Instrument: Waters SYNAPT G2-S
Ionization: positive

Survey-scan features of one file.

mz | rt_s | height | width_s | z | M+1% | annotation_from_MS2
738.425 | 568 | 1.2e4 | 18 | - | - |
541.341 | 568 | 1.1e4 | 14 | - | - |
703.465 | 568 | 1.1e4 | 23 | - | - |
149.132 | 568 | 6.8e3 | 34 | - | - |
123.117 | 568 | 5.8e3 | 43 | - | - |
665.508 | 568 | 4.8e3 | 21 | - | - |
772.466 | 568 | 3.7e3 | 26 | - | - |
782.605 | 568 | 3.5e3 | 30 | - | - |
109.101 | 568 | 3.5e3 | 60 | - | - |
413.263 | 568 | 3.4e3 | 51 | - | - |
651.527 | 568 | 3.3e3 | 42 | - | - |
524.369 | 573 | 7.9e6 | 18 | 1 | 44 | LPC 18:0, C26H54NO7P [M+H]+
546.349 | 573 | 1.2e6 | 18 | 1 | 26 | LPC 18:0, C26H54NO7P [M+Na]+
482.321 | 573 | 2.6e5 | 14 | 1 | 23 |
506.357 | 573 | 2.5e5 | 18 | - | - |
562.323 | 573 | 1.8e5 | 18 | - | - |
487.276 | 573 | 9.6e4 | 18 | - | - |
104.107 | 573 | 7.2e4 | 26 | - | - |
464.310 | 573 | 6.5e4 | 14 | 1 | 27 |
341.303 | 573 | 5.3e4 | 14 | - | - |
795.539 | 573 | 2.1e4 | 18 | 1 | 41 |
839.564 | 573 | 1.9e4 | 18 | - | - |
636.416 | 573 | 1.5e4 | 18 | - | - |
790.583 | 573 | 9.7e3 | 18 | - | - |
808.528 | 573 | 7.8e3 | 18 | - | - |
125.000 | 573 | 6.3e3 | 21 | - | - |
431.276 | 573 | 3.9e3 | 21 | - | - |
550.383 | 577 | 2.0e5 | 18 | - | - | LPC 20:1, C28H56NO7P [M+H]+
663.460 | 577 | 4.7e4 | 18 | 1 | 36 |
619.435 | 577 | 4.4e4 | 18 | 1 | 36 |
341.264 | 577 | 3.8e4 | 18 | - | - |
664.413 | 577 | 3.6e4 | 18 | 1 | 38 |
707.486 | 577 | 3.4e4 | 18 | 1 | 39 |
575.409 | 577 | 3.1e4 | 21 | 1 | 33 |
504.303 | 577 | 3.1e4 | 18 | 1 | 40 |
679.433 | 577 | 2.7e4 | 18 | 1 | 31 |
751.512 | 577 | 2.2e4 | 21 | 1 | 44 |
658.505 | 577 | 2.2e4 | 18 | 1 | 34 |
614.479 | 577 | 2.1e4 | 18 | - | - |
702.531 | 577 | 1.7e4 | 18 | - | - |
635.408 | 577 | 1.5e4 | 21 | - | - |
723.460 | 577 | 1.4e4 | 18 | - | - |
429.316 | 577 | 1.4e4 | 18 | - | - |
746.557 | 577 | 1.3e4 | 21 | - | - |
570.454 | 577 | 1.2e4 | 21 | - | - |
767.486 | 577 | 1.0e4 | 18 | 1 | 44 |
660.418 | 577 | 1.0e4 | 34 | 1 | 39 |
784.471 | 577 | 7.3e3 | 21 | - | - |
812.513 | 577 | 6.8e3 | 39 | 1 | 57 |
662.433 | 577 | 5.6e3 | 30 | - | - |
725.456 | 577 | 4.3e3 | 21 | - | - |
814.524 | 577 | 3.6e3 | 30 | 1 | 49 |
808.579 | 582 | 2.8e5 | 51 | 1 | 46 |
630.370 | 582 | 1.5e5 | 21 | - | - |
608.388 | 582 | 9.1e4 | 12 | 1 | 32 |
443.332 | 582 | 5.9e4 | 16 | 1 | 25 |
399.306 | 582 | 5.1e4 | 16 | 1 | 22 |
487.357 | 582 | 4.7e4 | 16 | - | - |
531.383 | 582 | 3.5e4 | 16 | - | - |
812.610 | 582 | 3.3e4 | 51 | 1 | 48 |
355.280 | 582 | 3.2e4 | 16 | - | - |
672.417 | 582 | 3.1e4 | 12 | 1 | 38 |
708.416 | 582 | 2.3e4 | 12 | 1 | 40 |
698.433 | 582 | 2.1e4 | 26 | 1 | 43 |
648.380 | 582 | 1.5e4 | 21 | - | - |
786.498 | 582 | 1.3e4 | 48 | 1 | 46 |
825.556 | 582 | 1.3e4 | 25 | 1 | 42 |
835.661 | 582 | 1.1e4 | 25 | 1 | 50 |
757.550 | 582 | 1.0e4 | 25 | - | - |
778.529 | 582 | 9.7e3 | 38 | 1 | 38 |
710.430 | 582 | 9.6e3 | 26 | - | - |
526.428 | 582 | 9.4e3 | 18 | - | - |
770.559 | 582 | 8.4e3 | 55 | 1 | 41 |
503.331 | 582 | 7.9e3 | 18 | - | - |
837.675 | 582 | 7.7e3 | 34 | - | - |
170.096 | 582 | 7.6e3 | 55 | - | - |
771.488 | 582 | 6.0e3 | 30 | - | - |
735.567 | 582 | 5.7e3 | 51 | - | - |
684.416 | 582 | 4.9e3 | 21 | - | - |
688.446 | 582 | 4.8e3 | 30 | - | - |
809.644 | 582 | 4.7e3 | 56 | - | - |
732.437 | 582 | 4.5e3 | 43 | - | - |
740.440 | 582 | 4.2e3 | 39 | - | - |
599.499 | 582 | 3.2e3 | 48 | - | - |
171.149 | 582 | 3.2e3 | 72 | - | - |
622.404 | 586 | 6.5e4 | 26 | - | - | C31H61NO9P [M]+
311.254 | 586 | 5.0e4 | 17 | - | - |
644.385 | 586 | 4.5e4 | 12 | - | - | C31H60NNaO9P+
566.342 | 586 | 1.4e4 | 17 | - | - |
686.433 | 586 | 1.4e4 | 17 | - | - |
704.445 | 586 | 5.6e3 | 30 | - | - |
804.546 | 590 | 1.0e6 | 25 | 1 | 45 |
269.225 | 590 | 2.1e5 | 16 | - | - |
820.520 | 590 | 1.5e5 | 25 | 1 | 46 |
830.561 | 590 | 1.4e5 | 25 | 1 | 45 |
369.350 | 590 | 7.0e4 | 16 | 1 | 31 |
846.537 | 590 | 3.4e4 | 25 | 1 | 44 |
828.544 | 590 | 3.0e4 | 25 | 1 | 47 |
745.473 | 590 | 2.7e4 | 25 | 1 | 58 |
580.357 | 590 | 2.1e4 | 16 | - | - |
602.339 | 590 | 1.1e4 | 16 | - | - |
844.523 | 590 | 8.6e3 | 30 | 1 | 62 |
145.101 | 590 | 7.2e3 | 30 | - | - |
175.147 | 590 | 6.9e3 | 21 | - | - |
761.446 | 590 | 5.1e3 | 39 | - | - |
762.449 | 590 | 4.6e3 | 48 | - | - |
140.068 | 590 | 4.5e3 | 35 | - | - |
715.538 | 590 | 3.9e3 | 34 | - | - |
147.117 | 590 | 3.9e3 | 16 | - | - |
844.489 | 590 | 3.5e3 | 42 | - | - |
805.046 | 590 | 3.5e3 | 17 | - | - |
161.132 | 590 | 3.3e3 | 17 | - | - |
133.101 | 590 | 3.2e3 | 16 | - | - |
687.557 | 590 | 3.2e3 | 26 | - | - |
836.488 | 590 | 3.1e3 | 26 | - | - |
754.531 | 595 | 1.5e5 | 13 | 1 | 42 |
834.594 | 595 | 5.5e4 | 30 | 1 | 45 |
538.383 | 595 | 3.2e4 | 30 | - | - |
561.369 | 595 | 2.2e4 | 12 | - | - |
842.562 | 595 | 1.7e4 | 21 | 1 | 52 |
712.449 | 595 | 1.2e4 | 26 | - | - |
798.534 | 595 | 1.2e4 | 39 | - | - |
700.447 | 595 | 7.5e3 | 21 | 1 | 41 |
696.416 | 595 | 7.2e3 | 26 | - | - |
840.582 | 595 | 7.1e3 | 16 | - | - |
818.602 | 595 | 4.5e3 | 26 | - | - |
749.503 | 595 | 4.1e3 | 51 | - | - |
685.548 | 595 | 4.0e3 | 43 | - | - |
732.549 | 598 | 7.0e4 | 22 | 1 | 41 |
678.466 | 598 | 1.4e4 | 24 | - | - |
173.132 | 598 | 5.7e3 | 24 | - | - |
830.511 | 598 | 4.4e3 | 33 | 1 | 51 |
792.588 | 598 | 3.5e3 | 21 | - | - |
784.578 | 603 | 1.6e5 | 25 | 1 | 48 |
766.533 | 607 | 4.0e3 | 29 | - | - |
794.055 | 607 | 3.1e3 | 24 | 1 | 43 |
758.564 | 612 | 8.7e5 | 29 | 1 | 42 | PC 34:2, C42H80NO8P [M+H]+
781.047 | 612 | 1.0e4 | 37 | 1 | 14 |
799.518 | 612 | 4.7e3 | 29 | - | - |
780.545 | 619 | 2.0e6 | 12 | 1 | 44 |
796.519 | 619 | 3.5e5 | 16 | 1 | 43 |
807.563 | 619 | 5.9e4 | 54 | - | - |
721.472 | 619 | 4.3e4 | 16 | 1 | 44 |
822.535 | 619 | 2.7e4 | 29 | 1 | 47 |
828.532 | 619 | 2.2e4 | 12 | 1 | 42 |
737.446 | 619 | 1.2e4 | 20 | 1 | 44 |
552.398 | 619 | 7.6e3 | 16 | 1 | 22 |
845.520 | 619 | 6.3e3 | 25 | - | - |
597.481 | 619 | 5.8e3 | 20 | 1 | 39 |
575.499 | 619 | 3.7e3 | 25 | - | - |
812.496 | 624 | 2.1e4 | 24 | - | - |
834.509 | 624 | 2.1e4 | 25 | - | - |
802.531 | 624 | 2.0e4 | 29 | - | - |
810.519 | 624 | 1.3e4 | 17 | 1 | 24 |
848.534 | 624 | 1.3e4 | 25 | 1 | 42 |
846.550 | 624 | 1.3e4 | 20 | - | - |
838.557 | 624 | 5.6e3 | 17 | - | - |
836.525 | 624 | 4.4e3 | 32 | - | - |
800.550 | 624 | 4.4e3 | 20 | - | - |
724.443 | 627 | 3.0e4 | 22 | - | - |
758.502 | 627 | 1.6e4 | 13 | 1 | 18 |
760.480 | 627 | 1.4e4 | 20 | - | - |
814.552 | 627 | 3.4e3 | 17 | 1 | 66 |
836.538 | 627 | 3.1e3 | 25 | 1 | 68 |
641.507 | 640 | 9.3e3 | 15 | 1 | 45 |
657.481 | 640 | 6.5e3 | 15 | - | - |
413.264 | 644 | 1.6e4 | 17 | - | - |
615.492 | 647 | 8.8e3 | 20 | - | - |
631.466 | 647 | 5.3e3 | 15 | - | - |
810.596 | 647 | 5.1e3 | 28 | 1 | 51 |
834.595 | 656 | 2.1e4 | 32 | 1 | 54 | PC 40:6, C48H84NO8P [M+H]+
839.556 | 656 | 4.7e3 | 25 | 1 | 37 |
685.425 | 660 | 1.0e4 | 40 | - | - |
816.573 | 660 | 7.8e3 | 20 | - | - |
788.542 | 660 | 4.4e3 | 29 | - | - |
820.541 | 660 | 3.2e3 | 33 | 1 | 34 |
790.554 | 664 | 1.5e4 | 17 | - | - |
812.536 | 664 | 1.0e4 | 17 | 1 | 50 |
645.403 | 664 | 7.2e3 | 24 | - | - |
828.512 | 664 | 5.5e3 | 24 | - | - |
605.395 | 664 | 5.4e3 | 29 | - | - |
772.540 | 664 | 3.4e3 | 20 | - | - |
804.497 | 669 | 6.3e4 | 20 | - | - |
794.532 | 669 | 5.7e4 | 24 | - | - |
782.483 | 669 | 5.2e4 | 15 | - | - |
791.555 | 669 | 3.3e4 | 15 | 1 | 43 |
769.543 | 669 | 2.3e4 | 20 | 1 | 44 |
818.523 | 669 | 2.3e4 | 25 | - | - |
813.486 | 669 | 2.1e4 | 32 | - | - |
797.513 | 669 | 2.0e4 | 29 | 1 | 12 |
824.533 | 669 | 1.8e4 | 24 | - | - |
838.554 | 669 | 1.5e4 | 32 | - | - | C46H81NO10P+
783.556 | 669 | 1.0e4 | 24 | - | - |
808.550 | 669 | 1.0e4 | 32 | - | - |
803.525 | 669 | 9.4e3 | 24 | - | - |
848.527 | 669 | 8.4e3 | 20 | 1 | 40 |
814.552 | 669 | 5.9e3 | 15 | - | - |
830.563 | 669 | 5.3e3 | 32 | 1 | 21 |
738.458 | 672 | 6.4e4 | 20 | - | - |
716.445 | 672 | 6.1e4 | 12 | - | - |
708.458 | 672 | 5.1e4 | 20 | - | - |
312.325 | 672 | 2.9e4 | 20 | - | - |
752.484 | 672 | 2.0e4 | 12 | - | - |
686.445 | 672 | 1.6e4 | 17 | 1 | 32 |
764.521 | 672 | 3.9e3 | 15 | 1 | 19 |
796.531 | 672 | 3.6e3 | 20 | 1 | 28 |
643.420 | 676 | 1.0e4 | 32 | - | - |
828.549 | 676 | 7.1e3 | 20 | 1 | 32 |
778.532 | 693 | 5.3e3 | 37 | 1 | 61 | PC 36:6, C44H76NO8P [M+H]+
800.514 | 693 | 3.2e3 | 40 | 1 | 42 | C44H76NNaO8P+
708.506 | 704 | 8.0e4 | 15 | 1 | 43 |
663.449 | 704 | 4.4e4 | 15 | 1 | 42 |
685.430 | 704 | 3.6e4 | 15 | 1 | 42 |
804.548 | 709 | 4.9e4 | 25 | 1 | 51 | PC 38:7, C46H78NO8P [M+H]+
826.530 | 709 | 2.6e4 | 20 | 1 | 45 |
842.504 | 709 | 1.2e4 | 25 | 1 | 50 | C46H78KNO8P+
830.564 | 713 | 7.5e4 | 25 | 1 | 51 |
848.552 | 733 | 4.6e3 | 40 | 1 | 56 |
810.594 | 737 | 1.7e4 | 48 | 1 | 56 | PC 38:4, C46H84NO8P [M+H]+
792.546 | 749 | 4.1e3 | 33 | - | - |
742.513 | 754 | 5.7e3 | 24 | - | - |
720.624 | 754 | 3.1e3 | 25 | 1 | 49 |
780.547 | 757 | 9.4e4 | 20 | 1 | 46 | PC 36:5, C44H78NO8P [M+H]+
802.529 | 757 | 4.1e4 | 17 | 1 | 47 |
818.503 | 757 | 2.0e4 | 20 | 1 | 51 | C44H78KNO8P+
756.547 | 761 | 4.9e4 | 25 | 1 | 45 | PC 34:3, C42H78NO8P [M+H]+
805.548 | 761 | 1.1e4 | 28 | - | - |
820.516 | 761 | 9.8e3 | 32 | 1 | 32 |
779.532 | 761 | 7.7e3 | 24 | - | - |
730.532 | 761 | 5.0e3 | 28 | 1 | 39 |
832.579 | 766 | 6.6e4 | 28 | 1 | 51 | PC 40:7, C48H82NO8P [M+H]+
829.044 | 769 | 3.9e3 | 17 | - | - |
124.087 | 794 | 1.4e4 | 20 | 1 | 7 |
103.956 | 798 | 2.5e4 | 17 | - | - |
144.982 | 798 | 1.4e4 | 22 | - | - |
105.954 | 798 | 1.2e4 | 22 | - | - |
146.980 | 798 | 6.4e3 | 26 | - | - |
359.239 | 798 | 5.1e3 | 20 | - | - |
229.140 | 798 | 3.9e3 | 34 | - | - |
736.547 | 803 | 7.9e3 | 12 | - | - |
782.564 | 806 | 1.4e6 | 14 | 1 | 45 | C42H82NNaO8P+
806.564 | 806 | 1.3e6 | 17 | 1 | 46 | PC 38:6, C46H80NO8P [M+H]+
808.578 | 806 | 9.8e5 | 14 | 1 | 42 |
828.547 | 806 | 6.2e5 | 14 | 1 | 46 | C46H80NO8P [M+Na]+
760.581 | 806 | 5.5e5 | 17 | 1 | 44 | PC 34:1, C42H82NO8P [M+H]+
804.547 | 806 | 5.3e5 | 14 | 1 | 46 |
830.560 | 806 | 4.1e5 | 14 | 1 | 41 |
844.521 | 806 | 2.8e5 | 17 | - | - |
786.596 | 806 | 2.7e5 | 17 | 1 | 45 | PC 36:2, C44H84NO8P [M+H]+
790.532 | 806 | 2.6e5 | 17 | 1 | 44 |
768.549 | 806 | 2.6e5 | 17 | 1 | 46 |
756.549 | 806 | 2.0e5 | 17 | 1 | 46 | PC 34:3, C42H78NO8P [M+H]+
832.577 | 806 | 1.9e5 | 14 | 1 | 41 | PC 40:7, C48H82NO8P [M+H]+
764.518 | 806 | 1.8e5 | 13 | 1 | 44 |
786.500 | 806 | 1.2e5 | 17 | 1 | 45 |
778.531 | 806 | 9.8e4 | 14 | 1 | 47 |
812.514 | 806 | 9.2e4 | 17 | 1 | 2 |
780.547 | 806 | 9.1e4 | 17 | 1 | 43 |
627.530 | 806 | 4.4e4 | 13 | 1 | 42 |
738.501 | 806 | 4.3e4 | 21 | 1 | 43 |
802.530 | 806 | 4.0e4 | 14 | 1 | 54 |
769.474 | 806 | 3.5e4 | 14 | - | - |
762.500 | 806 | 3.4e4 | 17 | 1 | 7 |
623.499 | 806 | 3.2e4 | 17 | - | - |
825.555 | 806 | 3.1e4 | 17 | - | - |
813.679 | 806 | 3.1e4 | 26 | - | - |
734.564 | 806 | 2.9e4 | 17 | - | - |
800.540 | 806 | 2.9e4 | 14 | - | - |
184.073 | 806 | 2.5e4 | 17 | - | - |
740.515 | 806 | 2.5e4 | 13 | - | - |
794.562 | 806 | 2.4e4 | 17 | 1 | 54 |
742.532 | 806 | 1.8e4 | 17 | - | - |
716.518 | 806 | 1.8e4 | 21 | 1 | 45 |
544.264 | 806 | 1.7e4 | 17 | - | - |
785.448 | 806 | 1.6e4 | 14 | - | - |
522.283 | 806 | 1.4e4 | 21 | - | - |
730.534 | 806 | 9.4e3 | 21 | - | - |
819.563 | 806 | 4.1e3 | 14 | - | - |
840.547 | 806 | 3.6e3 | 17 | - | - |
385.272 | 811 | 9.9e3 | 12 | - | - |
113.964 | 815 | 8.3e4 | 32 | 1 | 5 |
587.229 | 815 | 4.1e3 | 12 | - | - |
355.261 | 819 | 3.4e3 | 16 | - | - |
241.883 | 823 | 1.4e4 | 20 | - | - |
213.888 | 823 | 9.2e3 | 20 | - | - |
184.885 | 823 | 4.1e3 | 17 | - | - |
156.890 | 823 | 3.5e3 | 20 | - | - |
242.883 | 823 | 3.4e3 | 17 | - | - |
131.930 | 827 | 1.2e4 | 17 | - | - |
133.928 | 827 | 6.2e3 | 17 | - | - |
137.987 | 835 | 3.2e4 | 53 | 1 | 7 |
262.856 | 844 | 4.6e3 | 45 | 1 | 12 |
